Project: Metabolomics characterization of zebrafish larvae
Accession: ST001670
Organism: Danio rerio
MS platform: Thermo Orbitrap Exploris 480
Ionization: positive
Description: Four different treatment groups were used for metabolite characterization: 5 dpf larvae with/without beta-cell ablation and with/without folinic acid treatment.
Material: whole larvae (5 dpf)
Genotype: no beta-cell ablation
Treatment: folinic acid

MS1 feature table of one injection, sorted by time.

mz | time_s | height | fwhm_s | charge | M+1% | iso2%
168.072 | 376 | 2.1e5 | 4 | - | - | -
332.218 | 376 | 2.0e5 | 5 | - | - | -
226.097 | 376 | 1.9e5 | 4 | - | - | -
236.139 | 376 | 1.8e5 | 3 | - | - | -
275.143 | 376 | 1.7e5 | 4 | - | - | -
261.154 | 376 | 1.6e5 | 4 | - | - | -
200.092 | 376 | 1.4e5 | 4 | - | - | -
345.138 | 376 | 1.3e5 | 3 | - | - | -
306.049 | 376 | 1.2e5 | 17 | - | - | -
373.245 | 376 | 1.2e5 | 3 | - | - | -
398.191 | 376 | 1.2e5 | 14 | - | - | -
452.350 | 376 | 1.0e5 | 5 | - | - | -
350.260 | 376 | 1.0e5 | 5 | - | - | -
361.283 | 376 | 8.3e4 | 3 | - | - | -
234.062 | 376 | 8.1e4 | 3 | - | - | -
219.076 | 376 | 7.9e4 | 7 | - | - | -
257.035 | 376 | 7.4e4 | 3 | - | - | -
318.300 | 376 | 7.3e4 | 3 | - | - | -
297.190 | 376 | 7.2e4 | 3 | - | - | -
167.069 | 376 | 7.0e4 | 3 | - | - | -
437.331 | 376 | 7.0e4 | 7 | - | - | -
351.337 | 377 | 6.0e5 | 4 | 1 | 21 | -
246.029 | 377 | 5.0e5 | 5 | - | - | -
476.251 | 377 | 2.8e5 | 4 | 1 | 23 | -
397.129 | 377 | 1.8e5 | 5 | - | - | -
286.311 | 377 | 1.3e5 | 5 | - | - | -
267.153 | 377 | 1.0e5 | 7 | - | - | -
318.081 | 377 | 9.7e4 | 3 | - | - | -
275.160 | 377 | 7.9e4 | 6 | - | - | -
352.124 | 377 | 7.8e4 | 5 | - | - | -
455.240 | 377 | 7.1e4 | 3 | - | - | -
82.053 | 377 | 4.8e5 | 9 | - | - | -
387.260 | 377 | 4.6e5 | 5 | 1 | 21 | -
183.186 | 377 | 3.1e5 | 3 | - | - | -
263.139 | 377 | 2.3e5 | 5 | - | - | -
288.192 | 377 | 2.3e5 | 7 | - | - | -
459.281 | 377 | 1.2e5 | 5 | - | - | -
226.119 | 377 | 1.2e5 | 3 | - | - | -
439.292 | 377 | 1.1e5 | 4 | - | - | -
272.186 | 377 | 1.0e5 | 3 | - | - | -
325.321 | 377 | 8.6e4 | 3 | - | - | -
304.187 | 377 | 7.6e4 | 6 | - | - | -
229.182 | 378 | 4.8e5 | 3 | - | - | -
294.145 | 378 | 3.3e5 | 4 | 1 | 18 | -
274.274 | 378 | 2.8e5 | 7 | - | - | -
318.202 | 378 | 2.1e5 | 4 | - | - | -
221.096 | 378 | 1.1e5 | 5 | - | - | -
335.240 | 378 | 9.0e4 | 5 | - | - | -
413.276 | 378 | 8.7e4 | 5 | - | - | -
239.097 | 378 | 8.0e4 | 5 | - | - | -
252.123 | 379 | 1.0e5 | 9 | - | - | -
341.353 | 379 | 1.0e5 | 4 | - | - | -
155.054 | 379 | 7.4e4 | 7 | - | - | -
112.051 | 380 | 4.3e5 | 14 | - | - | -
213.115 | 380 | 4.0e5 | 3 | 1 | 12 | -
328.223 | 380 | 3.1e5 | 6 | 1 | 16 | -
188.128 | 380 | 1.6e5 | 20 | - | - | -
292.129 | 380 | 1.5e5 | 6 | - | - | -
202.038 | 380 | 1.2e5 | 3 | - | - | -
186.058 | 380 | 1.1e5 | 30 | - | - | -
410.129 | 380 | 1.0e5 | 16 | - | - | -
199.144 | 380 | 8.0e4 | 4 | - | - | -
361.139 | 380 | 7.8e4 | 5 | - | - | -
274.101 | 380 | 3.3e5 | 3 | - | - | -
355.369 | 380 | 2.5e5 | 4 | 1 | 26 | -
298.097 | 380 | 2.2e5 | 23 | - | - | -
296.158 | 380 | 1.3e5 | 3 | - | - | -
347.268 | 380 | 1.1e5 | 10 | - | - | -
208.064 | 380 | 1.1e5 | 5 | - | - | -
210.134 | 380 | 1.0e5 | 9 | - | - | -
251.106 | 380 | 9.6e4 | 4 | - | - | -
227.070 | 380 | 9.3e4 | 12 | - | - | -
429.100 | 380 | 8.9e4 | 11 | - | - | -
195.122 | 380 | 8.5e4 | 52 | - | - | -
230.059 | 380 | 7.8e4 | 5 | - | - | -
272.122 | 380 | 7.5e4 | 10 | - | - | -
231.117 | 380 | 7.4e4 | 3 | - | - | -
209.111 | 381 | 6.2e5 | 8 | - | - | -
363.166 | 381 | 6.1e5 | 5 | 1 | 15 | -
253.118 | 381 | 4.0e5 | 10 | - | - | -
389.149 | 381 | 2.8e5 | 6 | 1 | 18 | -
314.208 | 381 | 2.3e5 | 5 | - | - | -
546.488 | 381 | 2.2e5 | 9 | 1 | 44 | -
403.198 | 381 | 1.9e5 | 5 | - | - | -
315.127 | 381 | 1.9e5 | 4 | 1 | 20 | -
346.055 | 381 | 1.6e5 | 15 | - | - | -
305.113 | 381 | 1.3e5 | 5 | - | - | -
290.171 | 381 | 1.1e5 | 14 | - | - | -
260.222 | 381 | 9.8e4 | 22 | - | - | -
426.277 | 381 | 7.6e4 | 3 | - | - | -
361.152 | 381 | 7.6e4 | 5 | - | - | -
304.212 | 381 | 7.4e4 | 9 | - | - | -
411.131 | 381 | 7.2e4 | 5 | - | - | -
174.185 | 382 | 3.3e5 | 3 | - | - | -
280.129 | 382 | 1.3e5 | 5 | - | - | -
245.177 | 382 | 1.3e5 | 5 | - | - | -
283.129 | 382 | 1.0e5 | 4 | - | - | -
276.070 | 383 | 3.8e5 | 8 | - | - | -
245.092 | 383 | 2.9e5 | 4 | 1 | 16 | -
156.636 | 383 | 2.1e5 | 4 | 2 | 17 | -
